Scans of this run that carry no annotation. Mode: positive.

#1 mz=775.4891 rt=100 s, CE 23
202.0895 100
647.6774 71
428.7000 62
632.7650 61
268.7814 58
762.4124 57
132.9614 56
331.3435 56
102.0916 50

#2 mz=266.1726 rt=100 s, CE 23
266.1725 100
228.9735 1
228.9604 1

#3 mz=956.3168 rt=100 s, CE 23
664.5288 100
548.6088 75
606.5695 60
546.6143 52
666.5258 40
662.5298 34
782.4404 32
604.5722 30
608.5658 28
228.9620 26
490.6531 26
722.4865 25
550.6083 22
202.0895 22
724.4825 20
430.6973 19
488.6543 19
432.6946 14

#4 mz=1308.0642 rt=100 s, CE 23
782.4405 100
780.4436 72
784.4371 64
958.3172 18
778.4465 17
956.3176 13
786.4346 11
228.9634 10
960.3153 7
1016.2656 4
664.5291 4
1172.4794 4
228.9768 4
351.7200 3
852.8224 3
166.1141 3
161.0659 3
510.2063 3

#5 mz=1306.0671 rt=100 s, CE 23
780.4437 100
782.4412 90
778.4464 39
784.4407 31
956.3188 15
958.3182 10
954.3154 8
776.4454 5
780.3506 5
664.5303 5
1016.2832 4
1014.2784 4
990.3622 4
602.5731 4
677.2987 4
689.2309 4
466.1099 4
744.1509 4

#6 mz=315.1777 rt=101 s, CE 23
315.1775 100
80.9477 1
82.9449 1
216.9669 1
216.2017 1
60.0916 1
69.0874 1
173.9082 1

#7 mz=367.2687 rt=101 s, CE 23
160.0428 100
349.1599 41
335.1083 34
146.9214 33

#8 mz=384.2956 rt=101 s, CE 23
228.9639 100
287.8343 90
79.8872 87

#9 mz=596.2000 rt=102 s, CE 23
596.1995 100

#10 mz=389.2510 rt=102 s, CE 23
389.2511 100
311.1374 1
176.8110 1
77.9952 1
78.9461 1
217.8059 1

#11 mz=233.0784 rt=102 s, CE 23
233.0781 100
59.0491 6
228.9634 3
205.1236 3
62.9816 2
85.0236 2
144.9637 2

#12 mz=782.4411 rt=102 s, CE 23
432.6932 100
430.6964 96
490.6520 95
548.6100 87
550.6069 48
488.6554 46
608.5655 40
372.7380 36
256.8207 30
606.5696 30
434.6908 28
546.6125 28
374.7352 26
314.7790 19
254.8242 18
428.6999 17
258.8185 11
316.7767 11

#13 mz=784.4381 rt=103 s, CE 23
432.6936 100
490.6524 73
434.6904 69
550.6076 68
430.6965 60
548.6099 54
374.7348 41
608.5667 40
552.6047 32
256.8210 26
316.7748 22
372.7384 22
610.5632 20
258.8187 17
314.7803 16
668.5218 14
488.6557 13
606.5694 13

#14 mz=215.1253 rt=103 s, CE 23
215.1252 100
215.0891 2
215.0716 1

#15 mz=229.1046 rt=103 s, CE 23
229.1046 100
157.0831 1
212.8448 1

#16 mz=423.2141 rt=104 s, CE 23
423.2131 100
236.9584 2
79.9056 2
63.0782 2
60.0616 2
169.0739 2
351.2287 2

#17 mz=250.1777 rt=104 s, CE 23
250.1780 100
76.9825 2
110.9710 2
66.9919 2
165.0943 1
84.9246 1

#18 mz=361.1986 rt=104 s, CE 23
361.1990 100
202.0893 3
228.9612 2
62.0528 2

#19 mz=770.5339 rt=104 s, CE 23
202.0893 100
264.1604 66
498.3130 66
486.6788 65
279.9780 64
124.9803 64
231.2889 60
656.6193 60
154.1442 58
140.9650 58
650.0530 58
161.8356 56
372.2578 54

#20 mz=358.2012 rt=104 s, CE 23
271.0952 100

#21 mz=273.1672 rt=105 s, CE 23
273.1669 100

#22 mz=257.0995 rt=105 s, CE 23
257.0993 100
80.9479 10
82.9450 5
228.9724 2
198.8629 2
228.9599 2
202.8592 2

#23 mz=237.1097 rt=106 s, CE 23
237.1099 100
219.1383 4
106.0396 3
157.0460 2
96.8558 2
219.1013 2
103.1292 2

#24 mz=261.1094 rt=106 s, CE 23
261.1098 100
155.0701 2
243.1740 2
202.8122 1
76.9803 1
225.1663 1
86.0345 1
50.9264 1
52.9747 1
80.8801 1
82.9450 1

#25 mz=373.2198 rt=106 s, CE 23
373.2204 100
80.9480 4
202.0894 3
122.8910 2
257.0759 2
259.9316 2
240.2735 2

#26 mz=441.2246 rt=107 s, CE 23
441.2242 100
259.8995 2
439.1858 2
295.2477 2
185.8412 2

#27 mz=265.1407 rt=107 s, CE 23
265.1411 100
80.9480 3
247.1321 3
171.9615 2
78.0383 2

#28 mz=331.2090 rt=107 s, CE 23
331.2089 100
331.1574 3

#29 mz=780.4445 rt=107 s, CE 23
430.6965 100
548.6103 55
488.6550 55
546.6124 52
432.6935 44
490.6518 43
606.5695 29
428.7003 29
254.8239 22
372.7379 21
256.8207 19
604.5729 16
314.7805 15
370.7419 13
486.6590 13
312.7834 12
374.7363 11
196.8657 9

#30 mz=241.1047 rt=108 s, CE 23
241.1051 100
166.0611 7
147.0315 6
175.9771 6
220.1030 5
99.0484 5

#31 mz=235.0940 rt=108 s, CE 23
235.0942 100
179.1067 1
228.9650 1
217.1587 1
124.9669 1
53.9265 1
104.8584 1
155.1998 1

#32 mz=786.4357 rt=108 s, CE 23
434.6905 100
432.6935 90
552.6037 69
490.6530 49
550.6095 44
256.8212 38
610.5640 38
374.7370 37
436.6892 35
376.7339 32
430.6973 25
316.7772 21
258.8187 21
608.5646 20
612.5586 14
554.6011 13
254.8239 13
372.7394 13

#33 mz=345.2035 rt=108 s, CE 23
345.2083 100
112.9740 2
72.0096 2
126.1651 2
320.3127 2
219.0971 2
315.9718 1

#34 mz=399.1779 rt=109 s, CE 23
399.1772 100
208.0999 2
115.8770 2
328.3940 2
62.0902 2
208.1134 2
161.8230 2

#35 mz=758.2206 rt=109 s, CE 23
299.0618 100
429.0897 57
503.1083 52
355.0710 45
415.0352 38
281.0510 35
359.0285 34
221.0851 20
239.0958 14
149.0453 11
341.0180 10
225.0430 10
295.1038 9
758.2247 7
98.1338 6
218.2406 5
123.8943 5
259.7227 5

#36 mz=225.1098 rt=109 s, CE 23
225.1098 100
207.0998 3
160.9764 2
98.9841 2
165.9027 2
54.9163 1
169.7891 1
168.9078 1
97.0543 1

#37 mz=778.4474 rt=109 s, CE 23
430.6966 100
428.6987 90
546.6134 78
488.6553 70
486.6588 51
604.5674 38
254.8233 38
544.6163 38
370.7410 29
372.7382 24
314.7800 20
256.8202 19
312.7824 18
662.5303 18
228.9707 11
543.3849 10
675.7083 9
134.0380 9

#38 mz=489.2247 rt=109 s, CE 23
489.2246 100
256.8210 7
80.9480 5
228.9659 3
88.0126 3
127.1509 3
89.0958 3

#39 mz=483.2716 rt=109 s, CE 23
483.2718 100
61.0012 4
59.0493 3
118.8494 3
263.9492 3
95.0767 3

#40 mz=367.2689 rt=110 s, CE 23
228.9679 100
210.4897 83
169.9359 79
82.7955 75
58.6194 73
62.8116 73
203.9676 67
58.7824 61

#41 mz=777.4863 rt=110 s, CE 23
428.6993 100
488.6549 99
430.6974 97
604.5695 75
87.9257 65
159.0504 58
169.9017 58
179.8759 57
201.0730 57
163.0373 55
197.8375 51

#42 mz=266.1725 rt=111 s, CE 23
266.1723 100

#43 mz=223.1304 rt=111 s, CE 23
223.1311 100
160.9767 3
98.9841 3
51.0552 3
52.9974 2

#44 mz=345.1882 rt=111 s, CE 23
157.8223 100
132.8732 90
124.9369 88
252.9923 87
273.8558 84

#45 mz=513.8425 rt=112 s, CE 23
202.0895 100
63.8926 66
493.2690 56
416.2460 54
80.0941 53
130.9803 52
63.0754 51
113.9151 49
83.9592 48
304.6904 48
354.8924 47

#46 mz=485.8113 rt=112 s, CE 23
60.6070 100
58.8641 96
108.7889 94
84.5741 93
122.2264 91
203.6496 90
54.5579 87
263.0779 86
60.6089 84
425.7765 84
57.5440 80

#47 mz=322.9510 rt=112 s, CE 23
202.0896 100
271.1529 49
271.1736 44
236.8477 43

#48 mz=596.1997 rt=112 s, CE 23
596.1998 100

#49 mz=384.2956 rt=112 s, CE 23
90.9330 100
350.2974 96
331.1312 94
69.9575 94
121.1606 85
331.1602 82

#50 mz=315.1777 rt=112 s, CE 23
315.1770 100
202.0660 2
228.9662 2
257.0755 2
184.8809 1
158.9246 1
127.0377 1
154.9248 1
215.8359 1
210.9903 1

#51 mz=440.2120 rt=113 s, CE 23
440.2119 100
55.0483 1
324.3627 1
328.0341 1
232.8035 1
81.9113 1
118.0451 1

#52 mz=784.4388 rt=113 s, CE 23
432.6937 100
434.6902 60
490.6515 53
550.6073 51
430.6962 44
548.6100 31
608.5657 30
374.7358 24
256.8214 21
610.5651 21
372.7395 20
258.8182 18
552.6063 17
254.8241 14
668.5211 14
314.7797 14
436.6880 13
376.7328 11

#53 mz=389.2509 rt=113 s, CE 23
389.2509 100
311.1364 2
340.1243 2
239.9186 2
268.3298 1
240.7714 1
78.9826 1
193.0643 1

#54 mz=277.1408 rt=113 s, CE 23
277.1409 100
149.0231 2
221.1178 2
96.0365 1
259.1681 1
221.0811 1
64.9335 1

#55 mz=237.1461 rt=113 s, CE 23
237.1466 100
219.1371 5
219.1741 3
104.8777 3
128.8802 3
191.1431 2

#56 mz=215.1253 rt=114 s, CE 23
215.1253 100
159.1158 1
171.8654 1

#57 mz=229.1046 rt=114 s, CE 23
229.1046 100
218.9627 1
157.0831 1
112.0639 1
104.8539 1

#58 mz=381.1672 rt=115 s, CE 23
381.1673 100
329.2476 5
237.8527 4

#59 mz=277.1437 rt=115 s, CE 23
277.1410 100
202.0658 3
149.0231 3
235.1689 3
259.1294 2
221.0806 2
231.1739 1
227.0705 1
78.8819 1
62.9817 1

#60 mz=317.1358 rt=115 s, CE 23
317.1361 100
299.1627 1
245.0768 1
81.9799 1
136.1616 1

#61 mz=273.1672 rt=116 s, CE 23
273.1670 100
273.0912 11

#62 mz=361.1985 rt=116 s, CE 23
361.1990 100
202.0895 2
317.1702 2
106.9885 1
181.9619 1
197.0529 1
221.0329 1
181.8608 1
65.8859 1

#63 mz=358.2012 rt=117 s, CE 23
358.2050 100
203.0106 47
102.9608 46
342.1032 42
314.3571 41
283.2147 40
120.8579 40
105.9178 40

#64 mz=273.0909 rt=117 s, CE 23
273.1671 100
273.0913 11

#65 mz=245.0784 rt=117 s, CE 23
245.0798 100
227.1796 28
227.1061 22
227.1437 22
171.1170 16
181.0034 16
77.0491 14
187.1482 13
123.1448 13
165.1319 13
175.1224 13
104.0249 13
74.8998 12

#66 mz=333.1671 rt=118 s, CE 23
333.1674 100
315.1578 7
272.8468 3
315.1947 3
128.0427 2
269.1534 2
73.1065 2

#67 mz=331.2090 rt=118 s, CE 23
331.2091 100
228.9608 1
228.9742 1
253.1303 1
281.1444 1
285.1845 1
62.0071 1

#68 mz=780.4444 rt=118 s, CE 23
430.6966 100
488.6552 76
546.6147 71
548.6104 67
490.6517 61
432.6936 50
372.7383 37
606.5687 35
428.6998 33
256.8207 33
254.8241 22
314.7794 20
604.5724 19
312.7832 14
370.7416 14
486.6581 14
664.5253 12
196.8656 11

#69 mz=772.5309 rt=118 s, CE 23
424.6790 100
80.9479 87
540.5924 77
739.1036 74
306.2373 67
538.6014 64
313.1149 63
393.9705 62
319.1341 61
230.0088 60
106.9023 58
126.1496 57
716.6390 56
342.8609 50
236.9964 50

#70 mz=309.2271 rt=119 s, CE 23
174.0582 100
80.9479 76
291.1577 36
262.0162 31
291.1930 29

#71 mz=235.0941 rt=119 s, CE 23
235.0941 100
179.1069 4
228.9676 4
175.1483 4
217.1587 3
189.1641 2
73.0270 2
58.9606 2
172.0629 2

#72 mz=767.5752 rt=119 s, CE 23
202.0894 100
523.0194 68
313.2111 61
626.5896 59
157.1585 56
113.9289 56

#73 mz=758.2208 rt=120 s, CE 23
503.1072 100
299.0615 96
429.0882 81
355.0697 38
415.0370 35
281.0511 34
359.0281 25
758.2195 23
239.0956 16
221.0847 11
202.0894 9
369.1229 9
341.0184 9
295.1030 6
196.7931 6
639.1753 5
558.2864 5
194.8206 5

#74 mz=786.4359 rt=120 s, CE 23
434.6911 100
432.6934 79
550.6072 69
490.6530 47
552.6066 42
256.8214 32
436.6891 29
316.7778 29
374.7358 25
376.7326 25
258.8188 23
610.5641 22
430.6980 21
202.0893 21
608.5674 20
475.2065 15
554.6015 15
386.7635 14

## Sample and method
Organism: Homo sapiens
Acquired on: Thermo Orbitrap Exploris 240
Strain: HFF-hTERT fibroblasts
Material: cultured fibroblast cells
Time: 48 hours post infection
Treatment: HCMV infection (TB40/E-GFP)
This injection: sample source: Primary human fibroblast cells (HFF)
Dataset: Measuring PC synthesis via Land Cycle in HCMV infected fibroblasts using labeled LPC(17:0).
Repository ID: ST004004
